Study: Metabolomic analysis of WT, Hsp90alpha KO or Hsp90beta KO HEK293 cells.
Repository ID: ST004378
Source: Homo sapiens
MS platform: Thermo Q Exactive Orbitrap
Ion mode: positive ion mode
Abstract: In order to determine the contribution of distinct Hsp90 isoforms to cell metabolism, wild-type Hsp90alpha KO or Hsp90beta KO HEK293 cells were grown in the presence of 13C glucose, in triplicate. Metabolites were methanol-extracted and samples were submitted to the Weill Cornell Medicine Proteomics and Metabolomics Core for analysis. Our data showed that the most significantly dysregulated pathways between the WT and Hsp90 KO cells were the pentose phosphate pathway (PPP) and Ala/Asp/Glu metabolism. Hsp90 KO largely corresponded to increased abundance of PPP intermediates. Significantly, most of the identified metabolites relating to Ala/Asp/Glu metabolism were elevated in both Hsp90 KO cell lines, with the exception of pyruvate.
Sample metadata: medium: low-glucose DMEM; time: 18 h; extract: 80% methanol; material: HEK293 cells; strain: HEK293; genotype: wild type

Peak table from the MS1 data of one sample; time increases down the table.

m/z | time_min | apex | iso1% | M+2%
191.128 | 8.56 | 3.7e4 | - | -
180.978 | 8.56 | 3.2e4 | - | -
234.133 | 8.56 | 2.9e4 | - | -
180.886 | 8.56 | 2.7e4 | - | -
189.087 | 8.58 | 3.7e5 | 10 | -
343.233 | 8.58 | 1.4e5 | 20 | -
371.052 | 8.58 | 8.1e4 | - | -
168.099 | 8.58 | 6.0e4 | - | -
349.070 | 8.58 | 5.1e4 | - | -
145.258 | 8.58 | 4.5e4 | - | -
331.002 | 8.58 | 4.5e4 | - | -
262.981 | 8.58 | 3.5e4 | - | -
242.019 | 8.58 | 3.5e4 | - | -
464.133 | 8.58 | 3.4e4 | - | -
171.138 | 8.58 | 2.8e4 | - | -
377.069 | 8.60 | 1.1e5 | - | -
227.048 | 8.60 | 9.1e4 | - | -
162.099 | 8.60 | 8.4e4 | - | -
390.097 | 8.60 | 6.8e4 | - | -
574.271 | 8.60 | 5.8e4 | - | -
222.196 | 8.60 | 5.6e4 | - | -
172.060 | 8.60 | 5.2e4 | - | -
540.087 | 8.60 | 4.4e4 | - | -
162.167 | 8.60 | 4.3e4 | - | -
266.109 | 8.60 | 4.1e4 | - | -
596.253 | 8.60 | 3.6e4 | - | -
152.082 | 8.60 | 3.5e4 | - | -
409.092 | 8.60 | 3.2e4 | - | -
144.048 | 8.62 | 2.6e5 | - | -
530.144 | 8.62 | 9.4e4 | - | -
552.126 | 8.62 | 6.0e4 | - | -
529.133 | 8.62 | 5.8e4 | - | -
420.259 | 8.62 | 4.9e4 | - | -
574.107 | 8.62 | 4.6e4 | - | -
207.159 | 8.62 | 4.1e4 | - | -
81.053 | 8.62 | 4.1e4 | - | -
126.128 | 8.62 | 4.0e4 | - | -
87.044 | 8.62 | 3.8e4 | - | -
227.043 | 8.62 | 3.6e4 | - | -
185.165 | 8.62 | 3.5e4 | - | -
516.165 | 8.62 | 3.3e4 | - | -
172.133 | 8.62 | 3.2e4 | - | -
224.088 | 8.62 | 2.7e4 | - | -
263.146 | 8.64 | 7.0e4 | - | -
267.071 | 8.64 | 5.9e4 | - | -
105.104 | 8.64 | 4.0e4 | - | -
91.054 | 8.64 | 3.7e4 | - | -
600.283 | 8.64 | 3.5e4 | - | -
76.076 | 8.64 | 2.9e4 | - | -
423.083 | 8.66 | 1.2e5 | 25 | -
581.165 | 8.66 | 1.0e5 | - | -
604.156 | 8.66 | 6.8e4 | - | -
429.100 | 8.66 | 6.1e4 | - | -
442.128 | 8.66 | 6.1e4 | - | -
400.091 | 8.66 | 5.9e4 | - | -
461.123 | 8.66 | 5.5e4 | - | -
182.066 | 8.66 | 5.2e4 | - | -
402.105 | 8.66 | 4.8e4 | - | -
603.146 | 8.66 | 4.1e4 | - | -
565.187 | 8.66 | 3.8e4 | - | -
514.166 | 8.66 | 3.8e4 | - | -
135.101 | 8.66 | 3.6e4 | - | -
132.081 | 8.66 | 3.2e4 | - | -
407.106 | 8.66 | 3.0e4 | - | -
223.107 | 8.68 | 3.4e5 | 12 | -
182.090 | 8.68 | 2.8e5 | - | -
182.074 | 8.68 | 2.0e5 | - | -
582.175 | 8.68 | 1.6e5 | 28 | -
305.098 | 8.68 | 1.6e5 | 26 | -
182.092 | 8.68 | 1.3e5 | - | -
164.070 | 8.68 | 1.1e5 | - | -
175.119 | 8.68 | 8.7e4 | - | -
385.136 | 8.68 | 7.6e4 | - | -
185.021 | 8.68 | 7.4e4 | - | -
547.144 | 8.68 | 6.7e4 | - | -
160.076 | 8.68 | 5.4e4 | - | -
145.134 | 8.68 | 5.2e4 | - | -
107.049 | 8.68 | 4.8e4 | - | -
263.061 | 8.68 | 4.6e4 | - | -
626.138 | 8.68 | 4.5e4 | - | -
588.179 | 8.68 | 4.3e4 | - | -
236.113 | 8.68 | 4.2e4 | - | -
220.037 | 8.68 | 4.1e4 | - | -
363.154 | 8.68 | 3.8e4 | - | -
150.091 | 8.68 | 3.8e4 | - | -
392.130 | 8.68 | 3.4e4 | - | -
204.063 | 8.70 | 1.7e5 | - | -
183.078 | 8.70 | 1.6e5 | - | -
395.080 | 8.70 | 1.2e5 | - | -
566.198 | 8.70 | 1.0e5 | 45 | -
199.039 | 8.70 | 8.5e4 | - | -
302.081 | 8.70 | 7.6e4 | - | -
124.024 | 8.70 | 7.0e4 | - | -
592.118 | 8.70 | 6.9e4 | - | -
180.044 | 8.70 | 6.0e4 | - | -
403.112 | 8.70 | 3.7e4 | - | -
205.980 | 8.70 | 3.7e4 | - | -
302.120 | 8.70 | 3.7e4 | - | -
196.181 | 8.70 | 2.9e4 | - | -
156.138 | 8.70 | 2.8e4 | - | -
